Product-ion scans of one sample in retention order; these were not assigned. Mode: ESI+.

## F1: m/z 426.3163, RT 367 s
55.054:46, 81.069:88, 93.069:87, 95.084:94, 105.069:131, 107.084:161, 109.100:54, 119.084:145, 121.100:74, 131.084:64, 133.100:121, 135.115:50, 145.099:139, 147.115:130, 157.099:48, 159.115:147, 161.131:100, 173.130:49, 185.131:53, 199.146:66, 213.161:93, 245.150:54, 247.167:54, 261.182:56, 337.249:61, 355.258:915, 373.269:999, 391.279:49

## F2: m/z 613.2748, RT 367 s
81.069:66, 93.069:58, 95.084:77, 105.069:81, 107.084:90, 119.084:83, 126.020:580, 131.084:60, 133.100:68, 145.100:85, 157.099:91, 159.115:114, 171.115:55, 183.115:66, 185.130:75, 199.146:112, 208.061:120, 209.130:164, 211.146:61, 213.161:102, 227.140:146, 227.176:75, 319.238:185, 337.248:338, 462.261:999, 480.272:614, 498.282:449, 516.293:169

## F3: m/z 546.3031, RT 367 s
55.054:53, 81.069:98, 93.069:60, 95.084:103, 97.100:56, 105.069:77, 107.084:75, 109.100:74, 119.084:89, 121.100:71, 123.079:45, 133.100:94, 145.100:79, 147.115:64, 157.099:59, 159.115:91, 161.130:50, 171.115:60, 173.131:48, 183.115:43, 199.146:42, 211.145:44, 229.156:77, 243.171:42, 269.186:51, 395.289:329, 413.300:999, 431.309:82

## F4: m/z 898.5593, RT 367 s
81.069:82, 93.069:75, 95.084:100, 105.069:75, 107.084:115, 109.100:57, 119.084:90, 121.100:73, 133.100:94, 135.115:67, 145.100:87, 147.115:113, 159.115:102, 161.131:93, 175.146:53, 185.131:39, 199.146:48, 213.161:92, 247.166:71, 261.182:41, 337.248:43, 355.259:587, 357.274:307, 373.269:999, 375.284:44, 391.279:148, 392.311:152, 426.316:249

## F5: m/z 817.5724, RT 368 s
79.053:46, 81.069:76, 91.053:40, 93.069:66, 95.084:80, 105.069:99, 107.084:130, 109.100:43, 119.084:115, 121.100:65, 131.084:45, 133.100:105, 145.099:103, 147.115:99, 157.099:49, 159.115:108, 161.131:72, 171.115:41, 173.130:43, 185.130:54, 199.146:60, 211.145:47, 213.161:87, 247.166:75, 261.181:45, 337.249:46, 355.259:567, 373.269:999

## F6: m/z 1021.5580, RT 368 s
81.069:81, 95.084:79, 105.069:80, 107.084:114, 119.084:95, 126.020:793, 133.100:86, 145.100:107, 147.115:81, 157.099:119, 159.115:155, 171.115:82, 185.130:103, 199.146:172, 208.061:185, 209.130:251, 211.146:79, 213.161:113, 227.140:216, 227.175:90, 319.238:280, 337.248:587, 462.261:999, 480.272:460, 498.282:899, 516.292:381, 533.319:470, 613.274:111

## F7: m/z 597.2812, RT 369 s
67.053:33, 81.069:78, 85.064:37, 93.069:50, 95.084:67, 105.069:45, 107.084:88, 109.100:48, 119.084:59, 121.100:70, 126.020:374, 133.100:64, 135.115:56, 145.100:47, 147.115:65, 149.131:49, 159.115:53, 161.131:64, 175.146:52, 177.125:38, 180.100:214, 201.161:106, 208.061:71, 215.177:73, 321.254:46, 339.263:71, 464.277:999, 482.288:157

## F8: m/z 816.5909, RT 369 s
81.069:98, 93.069:79, 95.084:105, 105.069:110, 107.084:133, 109.100:58, 119.084:119, 121.100:68, 131.084:56, 133.100:108, 135.116:61, 145.100:99, 147.115:133, 157.099:48, 159.115:95, 161.131:88, 185.130:51, 199.146:70, 201.161:49, 213.161:88, 337.248:65, 355.258:527, 356.261:48, 371.254:50, 373.269:999, 374.272:79, 391.279:294, 426.315:132

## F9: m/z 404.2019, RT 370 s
55.054:15, 57.033:28, 61.028:17, 69.033:135, 71.048:13, 79.053:19, 81.033:20, 83.048:45, 85.027:42, 87.043:10, 91.038:11, 91.053:27, 93.069:160, 95.048:13, 99.043:15, 105.069:999, 111.043:33, 119.048:21, 121.063:395, 129.053:49, 147.063:51, 267.119:39, 387.174:34

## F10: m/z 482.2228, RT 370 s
75.025:723, 81.069:74, 92.052:132, 93.069:66, 95.084:88, 96.080:56, 105.069:59, 107.084:54, 119.084:63, 121.100:54, 126.020:91, 134.058:118, 149.094:98, 152.069:642, 159.115:58, 189.125:52, 194.079:334, 229.131:317, 271.140:51, 273.156:77, 289.151:813, 301.151:999, 337.248:61, 428.293:142, 429.299:57, 446.303:263, 464.273:57, 482.221:136

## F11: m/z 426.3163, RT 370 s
79.053:54, 81.069:96, 91.053:47, 93.069:78, 95.084:94, 105.069:113, 107.084:144, 109.100:64, 119.084:157, 121.100:63, 131.084:65, 133.100:134, 135.115:57, 145.099:124, 147.115:141, 159.115:137, 161.130:93, 171.115:47, 199.145:72, 211.145:66, 213.161:107, 231.171:46, 245.151:47, 247.165:66, 261.181:62, 337.249:65, 355.258:803, 373.269:999

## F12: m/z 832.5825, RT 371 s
81.069:125, 93.069:84, 95.084:98, 105.069:90, 107.084:175, 119.084:137, 121.100:76, 133.100:123, 135.115:75, 145.099:173, 147.115:122, 157.099:84, 159.115:163, 161.130:101, 199.146:95, 211.146:87, 213.161:155, 245.150:82, 335.234:84, 353.243:386, 355.258:509, 371.253:500, 373.269:999, 389.263:330, 391.277:95, 407.274:390, 424.299:222, 426.316:233

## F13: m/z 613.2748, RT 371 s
81.069:73, 93.069:70, 95.084:74, 105.069:84, 107.084:95, 119.084:99, 126.021:669, 131.084:70, 133.100:92, 145.100:90, 147.115:60, 157.099:110, 159.115:124, 171.115:71, 185.131:89, 199.146:120, 208.061:137, 209.130:213, 211.146:63, 213.161:120, 227.140:161, 227.176:72, 319.238:208, 337.248:342, 462.262:999, 480.272:553, 498.282:390, 516.292:158

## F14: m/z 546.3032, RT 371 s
55.054:43, 81.069:77, 93.069:41, 95.084:81, 97.100:73, 105.069:58, 107.084:72, 109.100:54, 119.084:69, 121.100:41, 133.100:55, 143.084:43, 145.100:128, 147.115:53, 157.099:59, 159.115:116, 169.099:43, 171.115:52, 197.130:41, 211.145:39, 253.191:39, 269.186:49, 377.279:46, 395.289:369, 413.299:999, 431.310:42, 448.336:55, 466.346:517

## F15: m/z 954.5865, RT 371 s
81.069:71, 95.084:73, 97.100:63, 105.069:46, 107.084:67, 109.100:52, 119.084:65, 133.100:63, 145.100:107, 147.115:70, 157.099:61, 159.115:104, 161.130:46, 171.115:50, 173.130:50, 183.114:44, 197.130:51, 211.145:57, 253.192:54, 269.187:68, 355.258:85, 373.269:166, 377.280:64, 395.289:416, 413.300:999, 448.337:166, 466.347:860, 546.302:80

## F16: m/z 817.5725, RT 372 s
79.053:48, 81.069:89, 91.053:46, 93.069:70, 95.084:92, 105.069:104, 107.084:137, 109.100:56, 119.084:118, 121.100:62, 131.084:59, 133.100:112, 135.115:53, 145.099:116, 147.115:129, 157.099:44, 159.115:117, 161.131:79, 173.131:42, 185.130:56, 199.146:65, 211.146:63, 213.161:94, 247.167:84, 261.182:54, 337.249:58, 355.259:610, 373.269:999

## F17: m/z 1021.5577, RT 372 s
81.069:95, 93.069:86, 95.084:97, 105.069:104, 107.084:131, 119.084:100, 126.020:871, 131.084:88, 133.100:97, 145.099:108, 157.099:114, 159.115:139, 171.115:93, 185.130:123, 199.146:187, 208.061:192, 209.130:253, 213.161:123, 227.140:236, 227.176:105, 319.238:293, 337.248:591, 462.261:999, 480.272:525, 498.282:900, 516.293:429, 533.318:455, 613.274:105

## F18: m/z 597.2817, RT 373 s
81.069:80, 85.064:41, 93.069:79, 95.084:78, 105.069:73, 107.084:95, 109.100:57, 119.084:78, 121.100:75, 126.020:458, 133.100:87, 135.115:72, 145.099:59, 147.115:76, 149.131:60, 159.115:65, 161.131:71, 175.146:50, 177.125:44, 180.100:119, 189.161:35, 201.161:114, 208.061:74, 215.177:80, 321.254:55, 339.263:87, 464.277:999, 482.286:193

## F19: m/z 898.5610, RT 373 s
81.069:115, 93.069:75, 95.084:96, 105.069:83, 107.084:139, 109.100:63, 119.084:110, 121.100:76, 131.084:46, 133.100:108, 135.115:113, 145.099:73, 147.115:114, 159.115:105, 161.131:117, 173.131:42, 175.146:53, 199.145:46, 213.161:73, 247.166:74, 337.247:43, 355.258:546, 357.274:580, 373.269:999, 375.285:53, 391.279:171, 392.311:142, 426.316:261

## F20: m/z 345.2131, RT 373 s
118.064:41, 123.054:44, 144.043:23, 146.058:277, 147.053:207, 158.058:24, 160.061:51, 161.069:95, 162.053:57, 170.058:58, 172.037:71, 173.069:29, 184.074:178, 185.068:99, 187.084:46, 198.089:35, 199.084:79, 201.063:40, 205.059:45, 206.066:84, 207.074:37, 216.063:54, 219.074:113, 284.197:249, 285.193:708, 299.209:23, 327.203:22, 345.213:999

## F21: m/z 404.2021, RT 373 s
55.017:10, 55.054:20, 57.033:20, 61.028:13, 69.033:141, 79.053:19, 81.032:19, 83.048:46, 85.027:43, 87.043:10, 91.053:29, 93.069:185, 95.048:13, 99.043:12, 103.053:11, 105.069:999, 111.043:33, 119.048:25, 121.063:388, 129.053:44, 147.063:49, 202.120:13, 267.119:43, 387.175:38

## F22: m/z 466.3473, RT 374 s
55.054:50, 75.025:44, 81.069:83, 93.068:46, 95.084:89, 97.100:47, 105.069:64, 107.084:88, 109.100:60, 119.084:69, 121.100:56, 131.084:45, 133.100:65, 145.099:121, 147.115:47, 157.099:52, 159.115:82, 161.131:44, 169.099:38, 171.115:44, 173.131:61, 253.192:42, 269.187:43, 377.278:44, 395.289:326, 413.300:999, 431.311:44, 466.348:174

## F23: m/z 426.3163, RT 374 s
79.053:46, 81.069:97, 91.053:43, 93.069:78, 95.084:81, 105.069:109, 107.084:148, 109.100:60, 119.084:116, 121.100:81, 131.084:50, 133.100:110, 135.115:46, 145.099:120, 147.115:142, 157.099:50, 159.115:110, 161.130:93, 185.130:60, 199.146:57, 211.145:48, 213.161:101, 231.171:46, 247.167:70, 261.181:51, 337.246:56, 355.258:790, 373.269:999

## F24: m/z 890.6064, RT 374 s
75.025:999, 81.069:51, 92.052:223, 93.069:39, 95.084:63, 105.069:52, 107.084:70, 119.084:54, 121.100:41, 145.099:49, 147.115:50, 157.099:53, 159.115:65, 171.114:40, 174.093:80, 199.146:59, 209.130:135, 211.146:46, 213.161:86, 227.141:80, 227.175:66, 301.150:43, 319.238:117, 337.248:213, 428.292:692, 446.303:440, 464.314:229, 482.324:538

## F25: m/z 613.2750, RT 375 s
81.069:74, 93.069:60, 95.084:78, 105.069:100, 107.084:75, 119.084:78, 126.020:564, 133.099:59, 145.099:86, 147.115:55, 157.099:95, 159.115:106, 171.115:62, 183.115:64, 185.130:82, 199.146:110, 208.061:124, 209.130:170, 211.146:59, 213.161:100, 227.140:168, 227.176:63, 319.238:161, 337.248:324, 462.261:999, 480.272:598, 498.282:449, 516.292:185

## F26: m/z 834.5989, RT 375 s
81.069:55, 93.069:50, 95.084:58, 105.069:64, 107.084:102, 109.100:48, 119.084:96, 121.100:49, 131.084:45, 133.100:75, 145.099:90, 147.115:101, 159.115:85, 161.131:70, 185.130:38, 199.146:55, 211.146:36, 213.161:84, 227.176:36, 245.150:35, 247.166:55, 261.182:41, 319.238:38, 337.248:49, 355.258:597, 373.269:999, 391.279:92, 426.316:170

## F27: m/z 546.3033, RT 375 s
55.054:41, 81.069:56, 93.069:50, 95.084:68, 97.100:78, 105.069:49, 107.084:54, 109.100:65, 119.084:53, 121.100:41, 133.100:68, 143.083:42, 145.099:118, 147.115:43, 157.099:61, 159.115:115, 171.115:39, 173.130:44, 185.130:37, 197.130:48, 211.145:51, 225.161:35, 269.186:60, 377.279:40, 395.289:382, 413.299:999, 448.335:61, 466.346:577

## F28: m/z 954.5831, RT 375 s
75.026:75, 81.069:63, 93.069:53, 95.084:66, 97.100:64, 107.085:87, 109.100:78, 119.084:72, 121.100:61, 133.100:95, 145.099:77, 147.115:65, 157.099:61, 159.115:111, 171.115:56, 173.131:60, 185.131:49, 197.130:49, 199.145:50, 269.186:66, 355.258:59, 373.269:136, 395.289:358, 413.299:999, 431.308:64, 448.336:134, 466.347:935, 546.302:71

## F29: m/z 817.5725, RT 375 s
81.069:83, 91.053:46, 93.069:67, 95.084:93, 105.069:117, 107.084:140, 109.100:54, 119.084:129, 121.100:67, 131.084:53, 133.100:115, 135.115:53, 145.099:108, 147.115:134, 157.099:50, 159.115:130, 161.130:81, 173.131:48, 185.130:54, 187.146:46, 199.146:64, 211.145:52, 213.161:89, 247.166:80, 261.181:54, 337.248:46, 355.258:603, 373.269:999

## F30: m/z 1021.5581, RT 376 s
81.069:87, 95.084:94, 105.069:112, 107.084:105, 119.084:94, 126.020:790, 133.100:92, 145.100:114, 147.116:78, 157.099:110, 159.115:162, 171.115:106, 183.115:89, 185.130:116, 199.146:202, 208.061:181, 209.130:263, 213.161:130, 227.140:236, 227.175:111, 319.238:290, 337.248:547, 462.261:999, 480.272:430, 498.282:821, 516.293:372, 533.319:419, 613.273:89

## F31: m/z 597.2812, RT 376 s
67.053:35, 81.069:70, 85.064:36, 93.069:58, 95.084:68, 105.069:57, 107.084:83, 119.084:67, 121.100:59, 126.020:393, 133.100:76, 135.115:60, 145.100:43, 147.115:61, 149.131:46, 159.115:50, 161.130:58, 175.146:60, 177.125:32, 180.100:75, 185.130:32, 201.161:120, 208.061:74, 215.176:67, 321.252:45, 339.264:75, 464.277:999, 482.287:169

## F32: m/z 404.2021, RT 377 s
55.017:11, 55.054:21, 57.033:22, 61.028:17, 69.033:126, 71.048:11, 79.053:24, 81.033:15, 81.069:10, 83.048:42, 85.027:43, 91.038:10, 91.053:30, 93.069:157, 95.048:19, 95.085:14, 99.043:19, 105.069:999, 107.084:11, 111.043:43, 119.048:21, 121.063:378, 129.053:42, 147.063:50, 267.119:43, 369.238:11, 387.177:31

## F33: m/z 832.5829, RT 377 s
81.069:93, 93.069:97, 95.084:123, 105.069:110, 107.084:210, 119.085:135, 133.100:127, 145.099:142, 147.115:151, 157.099:103, 159.115:168, 161.131:112, 185.130:88, 199.145:103, 211.146:112, 213.161:130, 245.150:76, 247.166:76, 335.234:94, 353.243:363, 355.259:642, 371.253:365, 373.269:999, 389.264:276, 391.278:127, 407.274:400, 424.299:105, 426.315:253

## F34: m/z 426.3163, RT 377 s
79.053:43, 81.069:77, 93.069:65, 95.084:70, 105.069:103, 107.084:118, 109.100:51, 119.084:123, 121.100:74, 131.084:45, 133.100:115, 135.115:44, 145.099:94, 147.115:103, 157.099:42, 159.115:97, 161.130:84, 171.115:40, 173.130:43, 185.130:42, 199.146:50, 211.146:37, 213.161:78, 247.166:61, 261.181:39, 337.248:44, 355.258:700, 373.269:999

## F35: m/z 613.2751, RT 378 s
81.069:69, 93.069:68, 95.084:88, 105.069:97, 107.084:91, 119.084:86, 126.020:651, 131.084:70, 133.100:66, 143.084:65, 145.099:99, 157.099:115, 159.115:112, 171.115:83, 183.114:71, 185.130:82, 199.146:127, 208.061:141, 209.130:220, 213.161:115, 227.140:171, 227.176:78, 319.238:193, 337.248:339, 462.261:999, 480.272:587, 498.282:478, 516.292:207

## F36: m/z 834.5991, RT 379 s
81.069:53, 93.069:50, 95.084:62, 105.069:68, 107.084:87, 109.100:41, 119.084:83, 121.100:47, 131.084:36, 133.100:82, 135.115:36, 145.100:86, 147.115:86, 157.099:38, 159.115:98, 161.131:67, 173.130:38, 185.130:41, 199.146:61, 213.161:72, 245.150:43, 247.166:61, 261.181:41, 337.248:56, 355.258:551, 373.269:999, 391.279:89, 426.316:178

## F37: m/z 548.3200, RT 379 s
81.068:111, 93.067:87, 95.083:142, 97.099:67, 105.067:104, 107.083:90, 109.098:94, 119.083:113, 121.098:71, 131.084:56, 133.100:85, 135.115:56, 145.099:148, 147.115:89, 157.099:57, 159.115:131, 161.131:70, 171.115:67, 173.131:50, 199.146:49, 201.162:51, 213.161:88, 227.177:64, 397.305:824, 413.300:62, 414.303:72, 415.315:999, 450.351:51

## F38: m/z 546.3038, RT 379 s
69.069:41, 81.069:78, 93.069:48, 95.084:84, 97.100:73, 105.069:75, 107.084:69, 109.100:59, 119.084:78, 121.100:60, 133.100:65, 143.084:46, 145.099:121, 147.115:54, 157.100:63, 159.115:117, 161.131:39, 171.115:59, 173.130:47, 183.115:39, 197.130:44, 229.156:42, 253.192:43, 269.187:55, 395.289:358, 413.300:999, 448.336:46, 466.347:410

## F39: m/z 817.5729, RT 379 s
81.069:59, 91.053:42, 93.069:68, 95.084:81, 101.059:41, 105.069:103, 107.084:141, 109.100:57, 119.084:128, 121.100:57, 131.084:51, 133.100:96, 135.115:47, 145.099:113, 147.115:114, 157.099:58, 159.115:112, 161.131:76, 171.115:43, 185.130:51, 199.146:56, 211.146:59, 213.161:78, 231.172:41, 247.166:77, 261.182:56, 355.258:594, 373.269:999

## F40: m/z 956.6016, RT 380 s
81.069:101, 93.069:102, 95.084:130, 97.100:70, 105.069:111, 107.084:125, 109.100:86, 119.084:128, 121.100:100, 131.084:73, 133.100:97, 135.115:64, 145.099:154, 147.115:97, 159.115:148, 161.131:76, 171.115:66, 199.146:80, 213.161:123, 215.177:63, 227.176:83, 241.192:76, 355.259:106, 373.269:219, 397.305:928, 415.315:999, 450.352:536, 468.362:106

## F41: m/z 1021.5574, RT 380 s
81.069:90, 93.069:75, 95.084:98, 105.069:108, 107.084:103, 119.084:98, 126.020:821, 133.100:80, 145.100:101, 157.099:116, 159.115:152, 171.115:76, 183.114:79, 185.130:114, 199.146:135, 208.061:167, 209.130:256, 213.161:139, 227.141:191, 227.176:105, 319.238:280, 337.248:599, 462.262:999, 480.272:450, 498.282:783, 516.293:372, 533.319:429, 613.274:90

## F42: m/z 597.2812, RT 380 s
67.054:39, 81.069:92, 85.064:37, 93.069:53, 95.084:71, 105.069:47, 107.084:95, 109.100:48, 119.084:78, 121.100:70, 126.020:417, 133.100:73, 135.115:68, 145.100:53, 147.115:75, 149.131:66, 159.115:53, 161.131:69, 175.146:60, 180.099:66, 201.161:101, 208.061:70, 211.145:34, 215.177:78, 321.253:48, 339.264:88, 464.277:999, 482.287:179

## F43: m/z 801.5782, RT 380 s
79.053:50, 81.069:89, 91.053:54, 93.069:88, 95.084:93, 105.069:101, 107.084:134, 109.100:57, 119.084:118, 121.100:68, 131.084:60, 133.100:96, 135.115:74, 145.099:82, 147.115:130, 149.131:37, 157.099:39, 159.115:101, 161.131:78, 211.145:49, 213.162:65, 247.167:55, 261.182:42, 355.259:396, 357.273:123, 373.269:999, 374.272:56, 391.278:47

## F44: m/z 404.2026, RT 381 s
55.017:16, 55.054:25, 57.033:24, 61.028:23, 67.054:13, 69.033:142, 69.069:13, 79.053:19, 81.032:23, 81.069:18, 83.048:53, 85.027:42, 91.053:35, 93.069:180, 95.084:12, 105.069:999, 111.043:34, 119.048:22, 121.063:374, 121.099:13, 126.020:14, 129.053:51, 145.099:14, 147.063:48, 165.089:18, 267.119:46, 313.187:12, 387.175:29

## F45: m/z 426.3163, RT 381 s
81.069:69, 91.053:54, 93.069:74, 95.084:90, 105.069:100, 107.084:142, 109.100:52, 119.084:115, 121.100:62, 131.084:49, 133.100:109, 135.115:45, 145.099:102, 147.115:129, 159.115:107, 161.131:91, 171.114:43, 185.130:46, 199.145:50, 207.136:44, 211.145:47, 213.161:86, 231.172:40, 247.166:65, 261.181:41, 337.247:40, 355.258:739, 373.269:999

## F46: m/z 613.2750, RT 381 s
81.069:77, 93.069:64, 95.084:90, 105.069:80, 107.084:95, 119.084:89, 121.100:51, 126.020:579, 133.100:68, 145.099:75, 157.099:96, 159.115:127, 171.115:59, 183.114:54, 185.130:87, 199.146:128, 208.061:117, 209.130:195, 211.146:58, 213.161:115, 227.140:170, 227.175:75, 319.238:229, 337.248:383, 462.261:999, 480.271:591, 498.282:379, 516.292:174

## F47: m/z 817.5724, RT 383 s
79.053:43, 81.069:76, 91.053:40, 93.069:58, 95.084:77, 105.069:86, 107.084:140, 109.100:50, 119.084:115, 121.100:54, 131.084:43, 133.100:91, 135.115:40, 145.099:102, 147.115:106, 157.099:40, 159.115:107, 161.130:70, 171.115:39, 185.130:45, 199.146:50, 211.146:56, 213.161:73, 245.151:40, 247.166:63, 261.182:49, 355.258:518, 373.269:999

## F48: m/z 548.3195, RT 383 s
55.054:65, 81.069:140, 93.069:102, 95.084:164, 97.100:69, 105.069:115, 107.084:120, 109.100:97, 119.084:138, 121.100:86, 131.084:79, 133.099:94, 145.099:150, 147.115:91, 157.099:54, 159.115:114, 161.131:69, 171.115:62, 173.130:65, 199.146:64, 213.161:82, 227.177:62, 241.193:53, 397.305:794, 413.301:59, 414.303:80, 415.315:999, 468.358:55

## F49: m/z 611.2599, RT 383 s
95.084:78, 119.084:62, 126.020:728, 143.084:65, 157.099:101, 159.115:57, 169.099:63, 183.115:83, 185.130:91, 197.130:65, 199.146:97, 208.061:178, 209.130:102, 211.145:61, 223.145:56, 225.161:77, 227.140:156, 229.155:51, 235.145:132, 253.156:84, 317.222:178, 335.233:555, 353.243:138, 460.245:376, 478.256:999, 496.266:298, 514.277:628, 531.303:197

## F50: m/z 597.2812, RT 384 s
67.053:36, 81.069:69, 93.069:53, 95.084:73, 105.069:54, 107.084:85, 109.100:46, 119.084:71, 121.099:65, 126.020:404, 133.100:69, 135.115:60, 145.099:50, 147.115:69, 149.131:45, 159.115:48, 161.130:66, 175.146:35, 177.125:33, 180.100:44, 189.162:35, 201.161:99, 208.061:66, 215.177:77, 321.253:50, 339.263:93, 464.277:999, 482.287:164

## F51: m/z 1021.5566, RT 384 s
81.069:85, 93.069:81, 95.084:85, 105.069:92, 107.084:137, 119.084:97, 126.020:903, 133.100:102, 145.100:120, 157.099:120, 159.115:145, 171.115:84, 185.130:116, 199.146:189, 208.062:175, 209.130:250, 213.161:130, 227.140:205, 227.176:110, 241.192:79, 319.238:264, 337.248:601, 462.261:992, 480.272:509, 498.282:999, 516.293:390, 533.319:465, 613.278:104

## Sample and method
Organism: Mus musculus
MS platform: Q Exactive
Study: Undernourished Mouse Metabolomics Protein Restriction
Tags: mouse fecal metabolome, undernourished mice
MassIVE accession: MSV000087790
